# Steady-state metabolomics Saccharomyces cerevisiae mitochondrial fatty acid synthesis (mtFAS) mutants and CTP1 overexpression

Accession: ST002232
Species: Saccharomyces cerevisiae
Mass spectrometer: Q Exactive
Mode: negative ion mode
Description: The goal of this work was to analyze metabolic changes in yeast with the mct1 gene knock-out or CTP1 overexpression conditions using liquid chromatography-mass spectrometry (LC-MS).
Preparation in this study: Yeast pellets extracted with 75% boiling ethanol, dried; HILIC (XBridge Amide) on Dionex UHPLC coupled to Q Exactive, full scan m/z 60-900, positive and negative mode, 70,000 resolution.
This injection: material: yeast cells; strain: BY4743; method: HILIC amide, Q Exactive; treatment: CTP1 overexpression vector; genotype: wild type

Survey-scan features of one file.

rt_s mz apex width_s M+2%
450 83.025 5.9e6 2 -
452 209.950 6.9e6 1 -
452 136.892 6.6e6 1 -
452 149.047 5.4e6 13 -
452 83.025 5.1e6 2 -
452 130.092 4.9e6 3 -
452 326.125 4.4e6 9 -
452 115.921 4.2e6 1 -
452 236.093 4.1e6 11 -
452 367.105 3.4e6 1 -
452 228.960 3.0e6 1 -
453 150.040 3.3e6 8 -
453 83.025 5.5e6 3 -
455 109.041 9.0e6 6 -
455 91.030 9.0e6 18 -
455 308.099 5.1e6 3 -
455 209.950 8.0e6 1 -
455 136.892 6.3e6 2 -
456 83.025 5.2e6 3 -
457 209.950 6.6e6 1 -
457 136.892 5.1e6 1 -
458 129.039 1.1e7 4 -
458 134.895 1.0e7 1 -
458 279.060 4.8e6 12 -
458 209.950 4.6e6 1 -
458 136.892 3.5e6 1 -
459 134.895 1.4e7 1 -
459 109.041 8.4e6 9 -
459 209.950 5.2e6 1 -
459 136.892 4.0e6 1 -
460 83.025 5.4e6 5 -
461 134.895 9.7e6 1 -
465 109.041 7.5e6 6 -
465 83.025 4.4e6 2 -
467 201.026 5.0e6 37 -
467 199.038 3.6e6 14 -
471 83.025 4.9e6 6 -
473 83.025 3.4e6 1 -
474 148.044 3.5e6 9 -
474 83.025 4.7e6 1 -
474 111.020 7.3e6 3 -
474 134.895 3.9e6 1 -
476 109.041 7.5e6 7 -
476 83.025 4.6e6 1 -
476 134.895 3.8e6 1 -
478 383.123 1.1e7 9 -
478 109.041 7.3e6 2 -
478 203.083 6.6e6 26 -
478 265.044 6.2e6 9 -
478 196.062 5.2e6 4 -
478 208.062 4.5e6 9 -
478 365.135 3.7e6 9 -
478 83.025 4.2e6 2 -
478 326.125 9.2e6 6 -
478 249.981 6.1e6 2 -
478 279.992 5.3e6 2 -
479 236.093 7.6e6 6 -
479 130.092 6.0e6 4 -
479 109.041 5.2e6 1 -
479 119.051 5.1e6 9 -
479 217.992 4.5e6 3 -
479 93.035 3.4e6 11 -
480 111.020 1.3e7 2 -
480 116.075 4.1e6 5 -
480 175.061 1.3e7 3 -
480 134.895 6.0e6 3 -
480 287.052 5.9e6 3 -
480 187.073 3.8e6 7 -
480 132.868 3.6e6 3 -
480 355.136 3.5e6 2 -
481 111.020 1.1e7 2 -
481 180.072 7.7e6 6 -
481 180.073 6.6e6 8 -
483 134.895 5.2e6 1 -
484 130.092 1.4e7 1 -
484 109.041 9.6e6 5 -
484 392.066 5.6e6 2 -
484 355.136 4.1e6 2 -
484 267.146 3.8e6 3 -
484 122.036 3.1e6 2 -
484 134.895 5.9e6 3 -
486 109.041 8.9e6 2 -
486 120.057 6.5e6 3 -
486 144.067 4.0e6 12 -
487 122.036 3.8e6 3 -
487 107.045 3.8e6 15 -
487 162.068 3.0e6 23 -
488 132.057 1.0e7 15 -
488 109.041 9.0e6 13 -
488 91.030 8.6e6 12 -
488 171.068 7.5e6 9 -
488 157.052 6.4e6 20 -
488 131.037 5.2e6 8 -
488 144.057 4.1e6 11 -
488 136.052 3.5e6 8 -
488 116.026 3.1e6 22 -
488 130.041 9.4e6 10 -
488 120.057 6.7e6 14 -
488 133.052 3.4e6 14 -
488 116.075 3.1e6 2 -
